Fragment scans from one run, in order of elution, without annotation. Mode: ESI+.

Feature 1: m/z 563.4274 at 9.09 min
563.429 <28.78>
561.407 <5.06>
561.131 <2.51>
560.131 <2.22>
341.257 <2.12>
340.253 <19.31>
339.251 <100.00>
327.336 <2.51>
311.308 <2.20>
310.310 <10.51>
299.304 <3.89>
283.284 <3.30>
282.278 <13.68>
281.301 <2.97>
247.165 <15.88>

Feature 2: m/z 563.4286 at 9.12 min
563.427 <36.11>
561.408 <23.35>
561.354 <8.98>
561.126 <5.11>
560.125 <5.92>
340.257 <17.24>
339.249 <100.00>
327.338 <5.83>
311.313 <12.56>
310.310 <41.31>
309.324 <6.16>
299.307 <9.55>
283.282 <13.18>
282.279 <32.62>
281.294 <17.58>
267.266 <5.54>
263.129 <3.68>
247.165 <9.17>
184.889 <4.11>
140.069 <4.06>

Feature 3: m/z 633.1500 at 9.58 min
633.150 <100.00>
631.448 <0.90>
373.092 <1.21>
371.093 <1.00>
361.028 <2.51>
360.024 <1.11>
358.071 <1.93>
357.069 <4.49>
356.075 <1.66>
355.072 <2.80>
343.019 <1.16>
311.294 <1.19>
302.065 <1.13>
301.057 <1.29>
300.060 <1.29>
299.061 <1.55>
287.014 <1.00>
285.013 <2.39>
283.046 <1.16>
266.997 <1.48>
227.036 <2.26>
226.047 <0.90>
224.060 <1.23>
223.065 <2.99>
184.887 <1.35>

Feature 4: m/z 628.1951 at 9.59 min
625.388 <8.91>
429.086 <16.80>
373.083 <11.24>
372.099 <17.71>
371.098 <25.71>
360.040 <8.00>
359.028 <26.42>
358.063 <8.61>
357.070 <27.93>
356.069 <41.89>
355.070 <100.00>
341.019 <25.90>
300.061 <21.25>
299.062 <39.77>
297.084 <8.50>
287.008 <8.00>
286.009 <20.54>
285.007 <45.43>
282.055 <10.73>
281.051 <37.35>
267.000 <29.44>
225.069 <11.84>
225.039 <26.51>
223.064 <55.18>
207.029 <11.24>
184.892 <9.61>
167.056 <11.04>
149.045 <9.52>

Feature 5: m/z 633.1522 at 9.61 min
633.151 <100.00>
357.074 <4.75>
287.010 <4.75>
283.266 <7.48>
184.889 <6.25>
140.066 <4.06>

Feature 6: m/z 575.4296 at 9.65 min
575.427 <100.00>
573.397 <3.41>
343.235 <2.76>
262.145 <2.94>
261.144 <5.05>
184.890 <5.88>

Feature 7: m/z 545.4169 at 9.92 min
545.415 <100.00>
543.443 <8.37>
543.413 <5.49>
510.473 <4.95>
446.716 <4.73>
298.350 <14.25>
266.177 <9.03>
265.176 <49.85>
184.888 <8.21>
181.078 <4.68>
80.948 <6.90>

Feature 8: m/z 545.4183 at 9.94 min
545.418 <100.00>
543.427 <7.82>
543.394 <7.94>
529.473 <4.57>
528.480 <6.76>
298.345 <7.23>
266.178 <10.79>
265.178 <70.36>
263.161 <12.39>
184.889 <8.54>
123.042 <6.99>
80.949 <6.88>

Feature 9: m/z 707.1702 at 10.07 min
707.170 <100.00>
705.462 <3.07>
431.091 <1.36>
373.100 <1.58>
371.101 <1.85>
361.027 <1.84>
360.028 <2.54>
358.061 <2.02>
357.072 <5.32>
356.074 <2.04>
355.066 <2.87>
343.017 <1.22>
301.054 <1.41>
300.066 <1.30>
299.057 <1.29>
297.083 <1.19>
286.009 <1.24>
285.007 <2.65>
284.814 <1.80>
283.046 <1.19>
282.052 <1.80>
281.050 <1.46>
225.061 <1.66>
223.063 <2.31>
165.051 <1.24>
80.950 <1.24>

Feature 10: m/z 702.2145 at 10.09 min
699.410 <5.28>
446.125 <4.94>
445.122 <5.09>
431.082 <3.92>
430.095 <5.97>
429.088 <25.24>
372.103 <10.08>
371.097 <24.90>
369.160 <4.60>
361.022 <5.48>
360.026 <12.82>
359.027 <31.67>
357.067 <24.32>
356.072 <35.23>
355.070 <100.00>
342.020 <5.73>
341.015 <12.52>
300.065 <8.51>
299.064 <35.13>
297.082 <10.66>
287.008 <6.07>
285.011 <28.86>
283.043 <4.65>
282.057 <4.16>
281.049 <12.82>
268.001 <5.18>
266.998 <16.30>
225.043 <11.84>
224.066 <7.43>
223.062 <34.55>
207.032 <5.33>
167.054 <5.92>
149.043 <6.46>
80.948 <4.11>
73.046 <8.61>

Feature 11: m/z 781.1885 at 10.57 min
781.188 <100.00>
613.315 <1.08>
447.111 <1.52>
445.121 <1.70>
432.087 <1.54>
431.094 <1.41>
430.089 <2.71>
429.094 <1.78>
373.101 <2.93>
372.102 <3.32>
371.106 <2.76>
361.030 <2.08>
360.034 <1.22>
359.027 <4.31>
358.064 <2.99>
357.067 <8.08>
356.070 <6.44>
355.069 <7.86>
342.019 <1.23>
341.016 <1.24>
300.065 <1.20>
299.059 <5.39>
287.008 <1.19>
285.011 <2.52>
284.811 <1.82>
283.044 <1.79>
282.054 <1.42>
281.050 <2.00>
266.998 <1.49>
225.061 <3.08>
223.062 <1.98>
209.076 <1.23>
197.079 <1.72>
123.042 <1.31>
107.967 <1.09>
73.045 <1.41>

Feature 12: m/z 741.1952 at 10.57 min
625.362 <7.54>
503.113 <5.84>
431.076 <7.15>
430.093 <10.71>
429.090 <7.10>
417.039 <6.56>
416.040 <19.34>
415.039 <25.78>
361.026 <7.54>
360.029 <10.60>
359.027 <71.48>
356.071 <9.34>
355.069 <16.27>
344.978 <19.23>
342.017 <10.76>
341.017 <34.74>
326.964 <12.78>
302.056 <7.10>
301.058 <22.61>
300.063 <27.69>
299.061 <100.00>
285.010 <7.37>
283.048 <8.91>
282.052 <12.45>
281.050 <58.89>
240.096 <9.23>
239.094 <43.26>
225.041 <23.05>
223.085 <7.54>
222.085 <8.30>
221.084 <27.25>
167.055 <20.86>
149.045 <36.87>
147.065 <28.30>
91.058 <6.23>
80.947 <7.54>

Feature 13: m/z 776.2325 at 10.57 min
503.108 <5.88>
445.121 <6.81>
431.092 <7.58>
430.091 <9.32>
429.088 <23.12>
415.036 <5.72>
373.087 <7.35>
372.100 <16.16>
371.101 <27.29>
362.024 <4.83>
361.027 <8.97>
360.031 <4.06>
359.026 <38.55>
358.068 <4.99>
357.071 <13.73>
356.073 <37.04>
355.069 <100.00>
342.018 <3.94>
341.015 <20.34>
301.058 <5.26>
300.061 <9.40>
299.062 <36.77>
298.084 <5.84>
297.084 <9.05>
285.011 <18.71>
283.048 <4.45>
282.053 <4.37>
281.050 <14.50>
267.001 <8.43>
225.044 <10.05>
224.070 <4.53>
223.063 <27.83>
167.055 <11.83>
149.046 <7.89>
123.041 <4.41>
73.048 <4.91>

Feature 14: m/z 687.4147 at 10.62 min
687.416 <100.00>
685.544 <5.02>
685.429 <26.86>
209.074 <8.27>
190.902 <11.08>
181.082 <4.96>

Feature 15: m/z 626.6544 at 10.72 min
625.030 <10.49>
624.031 <70.17>
623.382 <3.51>
623.033 <100.00>
622.040 <5.58>
569.382 <3.31>
560.021 <3.10>
559.023 <3.13>
542.012 <5.96>
541.014 <17.24>
478.988 <3.13>
477.988 <2.76>
476.004 <2.83>
457.996 <2.66>
456.988 <3.37>
395.970 <3.88>
394.973 <2.96>
354.963 <3.03>
287.952 <3.47>
223.062 <3.71>
209.085 <2.73>
190.903 <6.95>
125.996 <3.13>

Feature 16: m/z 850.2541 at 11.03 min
447.127 <2.76>
445.120 <10.74>
431.085 <7.71>
430.089 <9.61>
429.088 <25.00>
415.036 <7.09>
374.076 <2.79>
373.096 <12.42>
372.101 <14.42>
371.102 <41.06>
361.026 <5.38>
360.031 <8.31>
359.029 <28.64>
358.066 <4.30>
357.069 <19.48>
356.071 <31.91>
355.069 <100.00>
342.022 <6.57>
341.016 <11.80>
301.059 <2.89>
300.058 <5.06>
299.062 <27.15>
298.083 <3.95>
297.081 <9.33>
285.011 <17.75>
282.051 <3.25>
281.050 <12.20>
266.997 <7.74>
239.094 <3.73>
223.062 <28.08>
221.082 <3.00>
167.055 <3.49>
149.048 <5.38>
147.065 <3.03>
123.041 <3.08>
73.046 <4.06>

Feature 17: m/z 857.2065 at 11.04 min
857.206 <74.61>
855.205 <100.00>
525.245 <3.85>
432.088 <3.85>
374.093 <2.43>
361.026 <3.10>
359.073 <3.63>
358.070 <3.32>
357.068 <5.66>
356.070 <6.83>
355.071 <6.20>
302.064 <2.62>
299.066 <2.50>
225.057 <2.88>
223.067 <2.84>
190.898 <7.59>
80.947 <4.46>
73.047 <2.43>

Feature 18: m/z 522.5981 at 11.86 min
522.595 <100.00>
520.348 <4.17>
520.264 <4.39>
353.164 <3.59>
351.144 <3.37>
298.344 <5.15>
295.151 <4.35>
291.160 <4.08>
277.136 <3.77>
265.098 <3.37>
257.041 <3.86>
251.124 <4.26>
237.109 <3.41>
235.130 <3.37>
223.094 <5.72>
221.112 <8.92>
216.923 <6.61>
205.083 <5.55>
181.079 <5.06>
158.964 <4.75>
123.039 <7.14>

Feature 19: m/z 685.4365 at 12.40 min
685.435 <100.00>
683.637 <5.40>
683.420 <8.98>
387.194 <3.82>
309.127 <4.20>
255.128 <4.30>
245.079 <4.54>
223.098 <7.45>
181.083 <4.97>
177.085 <4.01>
162.994 <4.25>
151.032 <4.20>
147.002 <3.63>
123.039 <4.63>
121.061 <3.96>
90.977 <8.50>
64.976 <3.77>

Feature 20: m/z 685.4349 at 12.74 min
685.439 <100.00>
683.436 <9.17>
683.338 <5.17>
682.567 <4.81>
425.175 <3.82>
297.126 <3.82>
267.119 <5.75>
226.949 <9.35>
223.091 <3.69>
197.074 <3.73>
195.100 <4.90>
123.042 <6.56>

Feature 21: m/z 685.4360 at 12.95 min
685.437 <100.00>
683.625 <4.60>
683.446 <11.57>
683.331 <5.25>
363.175 <4.66>
339.143 <4.48>
323.143 <4.54>
243.935 <5.61>
226.945 <7.37>
223.093 <6.55>
216.919 <4.60>
203.104 <5.13>
197.075 <6.96>
158.963 <6.02>
137.058 <7.32>
123.044 <5.43>
107.964 <5.96>
104.990 <5.25>

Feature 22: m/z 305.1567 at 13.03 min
305.157 <100.00>
303.179 <3.48>
303.141 <13.83>
212.235 <4.69>

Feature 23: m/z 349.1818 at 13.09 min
349.183 <100.00>
347.170 <14.10>

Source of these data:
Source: Homo sapiens
Acquired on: maXis
Preparation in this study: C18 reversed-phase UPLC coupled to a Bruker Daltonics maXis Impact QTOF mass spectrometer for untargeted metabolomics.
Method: C18 RP-UPLC, Bruker maXis Impact
Dataset: ONR Fecal match - ONR Plasma match
